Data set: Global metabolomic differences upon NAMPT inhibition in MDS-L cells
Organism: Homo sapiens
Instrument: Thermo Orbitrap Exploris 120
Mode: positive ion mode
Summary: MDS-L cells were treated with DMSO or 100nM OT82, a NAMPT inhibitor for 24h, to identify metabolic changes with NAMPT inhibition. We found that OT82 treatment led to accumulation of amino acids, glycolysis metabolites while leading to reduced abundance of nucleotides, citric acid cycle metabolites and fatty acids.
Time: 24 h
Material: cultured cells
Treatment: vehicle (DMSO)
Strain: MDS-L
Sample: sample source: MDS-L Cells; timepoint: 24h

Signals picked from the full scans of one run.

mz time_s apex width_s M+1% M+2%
353.220 227 3.1e5 1 - -
186.196 227 3.0e5 1 - -
128.143 227 3.0e5 1 - -
143.154 227 2.5e5 1 - -
372.882 227 2.1e5 1 - -
73.089 227 1.9e5 1 - -
158.165 227 1.9e5 1 - -
190.489 227 3.2e5 1 - -
209.946 227 1.6e5 2 - -
213.142 227 1.3e5 1 - -
114.526 228 4.6e5 2 - -
290.887 228 4.6e5 1 - -
88.004 228 4.5e5 1 - -
182.022 228 4.4e5 2 - -
133.031 228 4.2e5 2 - -
336.908 228 4.0e5 1 - -
354.932 228 3.8e5 4 - -
114.558 228 3.6e5 2 - -
333.914 228 3.3e5 1 - -
93.503 228 3.0e5 2 - -
331.914 228 3.0e5 1 - -
409.825 228 2.9e5 1 - -
147.952 228 2.9e5 2 - -
357.877 228 2.7e5 1 - -
481.721 228 2.7e5 1 - -
482.721 228 2.5e5 2 - -
270.605 228 2.5e5 2 - -
213.010 228 2.5e5 2 - -
107.518 228 2.4e5 1 - -
724.528 228 2.3e5 4 - -
128.019 228 2.3e5 1 - -
113.515 228 2.1e5 2 - -
132.032 228 4.6e5 2 - -
125.972 228 4.4e5 2 - -
200.000 228 4.4e5 3 - -
70.991 228 3.9e5 2 - -
389.727 228 3.3e5 3 73 -
118.028 228 3.3e5 2 - -
273.917 228 3.2e5 1 - -
116.962 228 3.1e5 1 - -
142.984 228 3.1e5 2 - -
120.030 228 3.1e5 1 - -
83.039 228 2.9e5 2 - -
304.916 228 2.7e5 2 - -
133.030 228 2.7e5 1 - -
158.972 228 2.6e5 2 - -
100.957 228 2.6e5 2 - -
187.995 228 2.6e5 2 - -
157.974 228 2.6e5 2 - -
119.957 228 2.6e5 2 - -
124.964 228 2.6e5 2 - -
135.970 228 2.5e5 2 - -
162.967 228 2.5e5 1 - -
121.525 228 2.5e5 2 - -
302.921 228 2.3e5 2 - -
255.939 228 2.2e5 2 - -
92.003 228 2.0e5 2 - -
130.035 228 1.7e5 2 - -
271.894 228 1.7e5 2 - -
249.957 228 1.6e5 1 - -
370.355 228 1.6e5 3 - -
212.033 228 1.3e5 1 - -
104.031 228 4.1e5 2 - -
175.492 228 3.3e5 5 - -
79.018 228 3.2e5 7 - -
176.492 228 2.8e5 1 - -
412.778 228 2.8e5 1 - -
152.047 228 2.7e5 1 - -
478.329 228 2.5e5 2 - -
285.894 228 2.5e5 2 - -
120.527 228 2.4e5 1 - -
315.929 228 2.2e5 2 - -
174.957 228 2.1e5 2 - -
326.937 228 1.8e5 2 - -
153.959 228 1.6e5 1 - -
169.977 228 1.5e5 2 - -
410.732 228 1.3e5 2 - -
420.764 228 4.3e5 4 64 -
224.012 228 4.0e5 4 - -
131.035 228 3.8e5 5 - -
131.022 228 3.7e5 1 - -
399.770 228 3.6e5 2 73 -
312.943 228 2.8e5 1 - -
82.022 228 2.5e5 2 - -
84.081 228 2.4e5 10 - -
155.987 228 2.3e5 2 - -
177.981 228 2.0e5 2 - -
411.740 228 2.0e5 2 - -
236.957 228 1.7e5 4 - -
119.514 229 4.0e5 5 - -
163.984 229 3.5e5 4 - -
203.022 229 2.6e5 2 - -
758.569 229 2.4e5 2 - -
174.999 229 1.7e5 1 - -
221.994 229 1.4e5 2 - -
117.026 229 3.8e5 4 - -
181.996 229 3.7e5 6 - -
876.518 229 3.0e5 2 - -
196.017 229 3.6e5 18 - -
96.011 229 3.1e5 3 - -
224.989 230 3.4e5 4 - -
191.001 230 2.9e5 1 - -
196.994 230 2.8e5 7 - -
114.022 230 2.4e5 6 - -
168.999 230 4.1e5 6 - -
150.996 230 3.8e5 9 - -
96.515 230 3.2e5 8 - -
139.041 230 2.3e5 6 - -
161.494 230 2.3e5 3 - -
124.978 230 2.1e5 1 - -
127.972 230 3.5e5 5 - -
182.962 230 2.7e5 9 - -
119.515 230 2.6e5 6 - -
117.024 230 3.3e5 7 - -
876.319 231 4.2e5 4 - -
876.118 231 3.2e5 4 - -
166.991 231 2.4e5 14 - -
145.986 231 2.1e5 4 - -
191.001 231 1.9e5 1 - -
829.773 231 1.7e5 1 - -
83.536 232 1.8e5 6 - -
131.023 232 2.7e5 5 - -
779.428 232 2.5e5 1 - -
121.966 232 2.2e5 4 - -
139.018 232 1.6e5 5 - -
221.994 232 1.5e5 6 - -
249.939 232 1.3e5 3 - -
114.517 233 2.6e5 8 - -
950.716 233 2.0e5 3 - -
123.964 233 1.7e5 2 - -
102.128 233 1.5e5 7 - -
132.004 233 2.6e5 11 - -
829.699 233 2.0e5 2 - -
150.014 233 3.2e5 10 - -
93.004 233 3.0e5 6 - -
882.661 233 1.9e5 2 - -
119.029 234 4.0e5 5 - -
102.010 234 2.5e5 6 - -
950.484 234 2.4e5 3 - -
103.009 234 1.5e5 5 - -
199.975 234 1.2e5 2 - -
119.957 234 9.3e4 3 - -
203.081 234 2.0e5 1 - -
174.957 234 1.9e5 8 - -
201.976 234 1.5e5 5 - -
199.029 234 1.5e5 12 - -
779.610 234 2.5e5 6 - -
98.984 234 2.3e5 11 - -
101.012 234 2.0e5 6 - -
193.504 234 1.3e5 3 - -
160.984 234 1.3e5 5 - -
122.964 234 1.2e5 2 - -
281.914 235 1.4e5 5 - -
84.045 235 1.3e5 1 - -
165.983 235 4.0e5 14 - -
714.559 235 2.4e5 4 - -
136.062 235 9.5e4 1 - -
239.889 235 1.9e5 7 - -
176.013 235 1.8e5 10 - -
286.906 235 1.8e5 6 - -
354.841 235 1.7e5 5 - -
270.887 235 1.2e5 8 - -
119.029 236 3.1e5 2 - -
254.916 236 2.5e5 9 - -
153.959 236 9.3e4 5 - -
242.884 236 2.3e5 7 - -
857.570 236 1.8e5 4 - -
150.988 236 9.2e4 2 - -
138.495 236 1.7e5 10 - -
94.003 236 1.6e5 8 - -
116.071 237 1.2e5 3 - -
104.031 237 1.3e5 3 - -
283.915 237 1.1e5 2 - -
117.530 237 4.0e5 14 - -
387.814 237 1.6e5 5 - -
260.895 237 1.1e5 3 - -
119.029 238 4.1e5 2 - -
714.811 238 2.7e5 3 - -
175.492 238 1.6e5 9 - -
113.528 238 1.3e5 2 - -
170.961 238 1.3e5 3 - -
158.972 238 1.1e5 4 - -
119.957 238 1.1e5 2 - -
160.970 238 9.0e4 4 - -
131.904 238 8.9e4 2 - -
131.930 238 1.8e5 12 - -
72.937 238 1.5e5 4 - -
213.983 238 1.5e5 6 - -
160.970 238 1.4e5 12 - -
149.940 238 1.2e5 10 - -
303.884 238 1.5e5 7 - -
420.788 238 1.2e5 4 - -
132.978 238 1.2e5 2 - -
226.012 238 9.5e4 2 - -
98.016 239 3.7e5 3 - -
101.011 239 1.8e5 6 - -
67.996 239 1.7e5 10 - -
112.023 239 1.3e5 4 - -
86.006 239 1.2e5 4 - -
129.979 239 2.7e5 18 - -
